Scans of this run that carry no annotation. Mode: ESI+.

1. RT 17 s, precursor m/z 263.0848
**>50%** 203.0531
**20-50%** 82.9447
**5-20%** 204.0571 / 83.0192 / 80.9478
**<5%** 200.8602 / 192.8805 / 83.9100

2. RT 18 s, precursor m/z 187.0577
**>50%** 187.0569 / 128.0704
**20-50%** 142.0891
**5-20%** 181.9479 / 129.0787 / 112.0105 / 84.0800
**<5%** 183.0158 / 144.1127 / 138.0636 / 127.0710

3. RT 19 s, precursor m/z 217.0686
**>50%** 217.0689
**5-20%** 193.0051
**<5%** 213.0073 / 211.0155 / 201.1002 / 174.9892 / 173.1157 / 165.0091 / 159.0660 / 158.0838 / 157.0945 / 146.9937 / 128.9836 / 120.9762 / 103.0249 / 101.0022

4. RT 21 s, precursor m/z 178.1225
**>50%** 178.1236
**20-50%** 101.0031
**5-20%** 165.9566 / 160.0182 / 147.0213 / 140.9731 / 131.0219 / 119.0476 / 119.0114 / 118.0871 / 81.0680
**<5%** 175.0330 / 172.8294 / 152.9671 / 104.9628 / 100.9600

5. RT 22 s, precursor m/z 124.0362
**>50%** 124.0373
**20-50%** 109.0341 / 87.0691

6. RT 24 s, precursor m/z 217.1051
**>50%** 217.1049
**20-50%** 211.0086 / 193.0071 / 128.0733
**5-20%** 214.9615 / 213.0199 / 209.0286 / 200.0701 / 195.9819 / 194.0071 / 193.9802 / 190.0034 / 184.0039 / 183.0099 / 174.9806 / 170.9741 / 170.1174 / 170.0118 / 165.0045 / 151.9375 / 147.0077 / 138.9928 / 129.0732 / 128.9872 / 127.0384 / 125.9846 / 100.9914 / 84.9607

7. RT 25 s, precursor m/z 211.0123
**>50%** 132.1009
**20-50%** 86.0959
**5-20%** 206.0438 / 195.1352 / 133.1078 / 87.1015
**<5%** 191.9346 / 165.9996 / 143.9788 / 133.8803 / 124.9983

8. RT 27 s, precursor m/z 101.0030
**>50%** 101.0030
**5-20%** 79.0169 / 74.9727

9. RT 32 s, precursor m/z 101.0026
**>50%** 101.0038
**20-50%** 97.0307
**5-20%** 97.9914 / 88.0229 / 79.0199

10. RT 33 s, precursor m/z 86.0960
**>50%** 86.0965
**5-20%** 86.0595 / 85.9603

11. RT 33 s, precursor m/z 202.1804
**>50%** 202.1812
**20-50%** 177.9505
**5-20%** 196.9854 / 195.9742 / 193.0226 / 188.1226 / 183.0105 / 180.0242 / 174.9744 / 173.9861 / 172.9947 / 161.1692 / 158.9634 / 158.1150 / 150.9762 / 147.9692 / 144.9575 / 142.9944 / 108.1251 / 81.0638

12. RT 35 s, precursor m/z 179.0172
**>50%** 101.0026
**5-20%** 172.9494 / 170.9610 / 168.9590 / 161.0653 / 155.9667 / 151.0202 / 150.9540 / 132.9600 / 128.0282 / 119.0114 / 102.0047 / 99.0016

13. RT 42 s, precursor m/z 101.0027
**>50%** 101.0023
**20-50%** 97.0282 / 88.0225

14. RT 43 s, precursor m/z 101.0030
**>50%** 101.0028
**20-50%** 97.0283 / 88.0239
**5-20%** 79.0190

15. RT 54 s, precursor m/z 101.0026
**>50%** 101.0025
**5-20%** 101.0579 / 100.9797 / 100.0741

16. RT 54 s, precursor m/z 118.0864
**>50%** 118.0857
**5-20%** 117.9717 / 117.0307 / 116.9614

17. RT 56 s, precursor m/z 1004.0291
**>50%** 943.9962
**20-50%** 945.0062
**5-20%** 961.2779 / 947.0190 / 936.7335 / 881.5605 / 879.7935 / 862.3837 / 833.7653 / 811.5753 / 782.6381 / 769.8915 / 727.8428 / 684.7432 / 657.9385 / 616.8444 / 572.7887 / 518.8539 / 379.1671 / 115.0401 / 86.9060

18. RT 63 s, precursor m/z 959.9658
**>50%** 959.9674
**5-20%** 922.0045 / 906.2124 / 854.3085 / 807.1602 / 794.7961 / 783.5887 / 655.6775 / 600.7915 / 553.9302 / 440.8312 / 422.7504 / 383.7932 / 175.0383 / 115.0411

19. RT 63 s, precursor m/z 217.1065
**>50%** 217.1048
**5-20%** 211.0134 / 195.9725 / 195.0344 / 193.0025 / 178.9209 / 174.9740 / 170.9651 / 170.1148 / 148.9706 / 143.9966 / 127.0357 / 125.9880 / 125.0198 / 102.0322
**<5%** 194.0027 / 190.0036 / 128.0676 / 112.9891

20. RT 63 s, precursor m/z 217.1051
**>50%** 217.1056
**5-20%** 215.0911 / 212.9517 / 196.9498 / 190.0029 / 176.9370 / 165.0032 / 162.0162 / 128.9846 / 102.9673 / 87.0439 / 84.9593
**<5%** 192.9958 / 167.0210 / 125.0346

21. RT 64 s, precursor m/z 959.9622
**>50%** 959.9596
**5-20%** 958.0062 / 957.9652 / 957.5768 / 922.0203 / 830.7648 / 805.7968 / 789.7063 / 768.9382 / 768.7590 / 684.3935 / 664.2957 / 584.7806 / 531.6442 / 463.9347
**<5%** 789.9645 / 768.8182

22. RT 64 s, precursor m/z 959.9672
**>50%** 959.9625
**5-20%** 957.9965 / 906.4489 / 825.7388 / 825.5101 / 824.4256 / 790.6354 / 768.0964 / 715.5987 / 708.6928 / 688.7377 / 668.2443 / 660.6952 / 115.0349

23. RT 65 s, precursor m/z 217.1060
**>50%** 217.1026
**5-20%** 199.0298 / 194.0032 / 189.0408 / 187.9251 / 177.0086 / 173.9893 / 173.1212 / 167.0294 / 157.9756 / 147.8206 / 143.9948 / 129.0749 / 126.0258
**<5%** 193.0040

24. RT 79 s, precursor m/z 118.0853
**>50%** 118.0852
**5-20%** 74.9514

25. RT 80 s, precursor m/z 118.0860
**>50%** 118.0872
**5-20%** 80.9451

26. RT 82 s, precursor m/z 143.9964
**>50%** 84.9600
**20-50%** 143.9950 / 125.9861
**5-20%** 132.9771 / 126.9852 / 117.9788 / 99.0770 / 98.9724 / 83.0203 / 80.9461

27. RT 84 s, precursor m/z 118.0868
**>50%** 118.0865
**5-20%** 101.0586

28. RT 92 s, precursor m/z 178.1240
**>50%** 178.1230
**20-50%** 101.0034
**5-20%** 167.0229 / 167.0146 / 159.9508 / 159.0051 / 153.9566 / 149.0098 / 137.9633 / 135.9389 / 126.9955 / 119.0496 / 119.0167 / 116.9843 / 114.9894 / 91.0545

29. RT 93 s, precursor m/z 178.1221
**>50%** 178.1238
**20-50%** 167.0220 / 101.0033
**5-20%** 166.1118 / 149.0118 / 149.0034 / 146.9614 / 136.8802 / 131.0027 / 119.0507 / 93.9727

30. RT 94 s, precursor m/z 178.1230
**>50%** 178.1236
**5-20%** 167.0225 / 165.0376 / 159.0037 / 150.0189 / 116.9841 / 104.0071 / 101.0020 / 91.0555
**<5%** 166.9813 / 128.9508

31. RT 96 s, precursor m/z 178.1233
**>50%** 178.1236
**5-20%** 166.9844 / 158.9970 / 155.9778 / 145.0510 / 132.0075 / 120.9788 / 119.0505 / 92.0576
**<5%** 160.9615 / 84.9603

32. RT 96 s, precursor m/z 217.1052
**>50%** 217.1038
**5-20%** 212.9469 / 193.9490 / 193.1243 / 193.0390 / 176.9320 / 175.9387 / 174.9391 / 162.0004 / 149.0142 / 147.0017 / 143.9979 / 125.9349 / 99.9810 / 88.9549

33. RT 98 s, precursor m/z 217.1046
**>50%** 217.1046
**5-20%** 200.9776 / 181.1365 / 180.9477 / 174.9077 / 167.9930 / 166.9748 / 152.9907 / 151.9327 / 144.0655 / 133.9300 / 131.0053 / 127.0387 / 88.9514 / 84.9612
**<5%** 125.9615 / 116.1082

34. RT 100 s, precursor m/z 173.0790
**>50%** 173.0791
**20-50%** 139.0200
**5-20%** 168.0216 / 167.9742 / 167.9603 / 167.0119 / 162.0044 / 154.0859 / 151.0578 / 143.9953 / 133.0317 / 129.9553 / 125.9858 / 121.0060 / 84.9589 / 84.9397 / 77.0032

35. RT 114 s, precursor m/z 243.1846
**>50%** 243.1834
**20-50%** 193.1369
**5-20%** 215.1489 / 202.1073 / 123.1184 / 102.0922
**<5%** 219.0500 / 214.9337 / 203.1344 / 200.9849 / 192.1257 / 183.1736 / 178.9967 / 173.9645 / 173.1230 / 152.0216 / 145.0486 / 136.9304 / 126.9712 / 85.0606

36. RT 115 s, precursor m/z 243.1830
**>50%** 243.1833
**20-50%** 202.1084 / 102.0918
**5-20%** 128.1033 / 123.1180 / 81.0687
**<5%** 214.9280 / 201.1849 / 97.0606

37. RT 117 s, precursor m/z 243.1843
**>50%** 243.1835
**5-20%** 123.1150 / 102.0919
**<5%** 227.1750 / 225.1160 / 225.0430 / 219.0486 / 219.0068 / 214.9321 / 211.0726 / 209.9686 / 209.1350 / 203.0603 / 200.9814 / 196.9183 / 195.9657 / 178.1420 / 175.0180 / 162.0816 / 161.1339 / 155.9677 / 133.9908 / 133.0108 / 131.1169 / 85.1040 / 84.0893 / 79.0476

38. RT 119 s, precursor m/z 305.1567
**>50%** 305.1557
**5-20%** 269.1464 / 266.9081 / 248.0209 / 246.9310 / 227.1983 / 198.0903 / 193.1398 / 119.0149 / 113.0636 / 97.9693 / 77.0036
**<5%** 230.8599 / 225.0590 / 205.0090 / 181.1230 / 83.0831

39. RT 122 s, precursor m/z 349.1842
**>50%** 349.1869
**5-20%** 331.1641 / 330.1215 / 324.0161 / 290.9965 / 289.0834 / 280.7245 / 270.8514 / 251.0811 / 250.9877 / 225.0121 / 207.0544 / 203.1144 / 202.1055 / 200.0104 / 185.0809 / 74.9171
**<5%** 308.9488 / 300.2064 / 298.8726 / 239.0530 / 220.8728 / 196.9187 / 159.0086

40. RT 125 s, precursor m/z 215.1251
**>50%** 215.1254
**5-20%** 131.9330 / 119.9734
**<5%** 204.9696 / 194.0364 / 192.9987 / 192.9689 / 182.0272 / 162.0069 / 149.9570 / 141.0915 / 134.9976 / 133.9241

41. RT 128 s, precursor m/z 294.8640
**>50%** 294.8626
**20-50%** 223.8239
**5-20%** 293.1414 / 293.0723 / 279.1165 / 252.0280 / 250.1409 / 250.1166 / 245.1519 / 224.8915 / 224.1544 / 222.8031 / 214.9315 / 211.0161 / 203.1318 / 202.1081 / 193.1422 / 191.0618 / 187.0056 / 143.0934 / 139.1131 / 138.1102 / 128.1039 / 123.1212 / 115.0420 / 102.0972 / 95.0845 / 81.0695

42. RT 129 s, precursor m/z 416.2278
**>50%** 416.2261
**20-50%** 216.1234 / 202.1091
**5-20%** 372.0027 / 371.0506 / 362.9267 / 355.8833 / 352.9188 / 340.2280 / 314.8366 / 304.9121 / 298.1880 / 287.0663 / 243.0859 / 242.1248 / 241.9115 / 222.9640 / 217.1261 / 217.1104 / 212.9518 / 194.9241 / 171.0130 / 169.0670 / 159.0660 / 143.9210 / 123.1183 / 89.0548 / 86.0945

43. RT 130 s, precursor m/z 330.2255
**>50%** 330.2249
**20-50%** 257.1574 / 102.0912
**5-20%** 328.1934 / 325.2273 / 302.8546 / 301.0938 / 287.9693 / 283.0898 / 279.1019 / 274.0258 / 271.0560 / 268.8795 / 264.8934 / 253.9477 / 251.1102 / 246.9466 / 237.0639 / 227.2108 / 213.9829 / 176.7930 / 174.9942 / 165.0693 / 160.0464 / 138.0518 / 137.0085 / 128.1010 / 96.0902

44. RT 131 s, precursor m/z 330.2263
**>50%** 330.2281
**20-50%** 102.0911
**5-20%** 328.1530 / 327.9258 / 312.3003 / 295.1015 / 290.9799 / 278.0939 / 265.0403 / 264.9586 / 258.7916 / 226.9368 / 210.9616 / 202.1059 / 201.0419 / 189.0245 / 173.9537 / 135.0389 / 131.0550 / 130.0910 / 124.1210 / 123.1071 / 103.0940 / 86.0957
**<5%** 260.9480

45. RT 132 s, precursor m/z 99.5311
**>50%** 96.0114 / 87.0039 / 79.0181
**20-50%** 98.0187 / 97.0271 / 97.0132 / 88.0244 / 77.9958

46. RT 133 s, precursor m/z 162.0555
**>50%** 162.0564
**5-20%** 160.0738 / 155.9783 / 152.9873 / 143.9894 / 143.0693 / 137.0440 / 134.9780 / 120.0504 / 112.9468

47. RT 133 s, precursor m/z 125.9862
**>50%** 84.9602
**5-20%** 120.9661 / 102.9683 / 84.0814
**<5%** 104.9072

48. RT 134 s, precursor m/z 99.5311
**>50%** 87.0042
**20-50%** 98.0139 / 96.0088
**5-20%** 97.0263 / 90.9489 / 88.0230

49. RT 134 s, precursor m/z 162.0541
**>50%** 162.0561
**5-20%** 142.9654 / 139.9847 / 132.1617 / 121.9715 / 113.9610 / 104.0094 / 93.0203 / 84.9612

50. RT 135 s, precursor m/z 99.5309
**>50%** 96.0095 / 87.0046
**5-20%** 98.0194 / 97.0243 / 90.9482 / 89.0283 / 79.0183

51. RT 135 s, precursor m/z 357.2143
**>50%** 357.2162
**20-50%** 250.1556 / 216.1230
**5-20%** 263.1638 / 245.1450 / 217.1282 / 202.1091 / 159.0678 / 143.0960 / 123.1170
**<5%** 350.0545 / 338.2784 / 324.2090 / 314.2574 / 313.1963 / 281.1154 / 257.1228 / 229.1220 / 228.1163 / 221.0226 / 204.9592 / 203.1083 / 184.0977 / 176.0901 / 159.0022 / 136.0906 / 95.0821 / 84.0832

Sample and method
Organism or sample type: Mus musculus
Acquired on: maXis
Health: autism spectrum disorder model
Study: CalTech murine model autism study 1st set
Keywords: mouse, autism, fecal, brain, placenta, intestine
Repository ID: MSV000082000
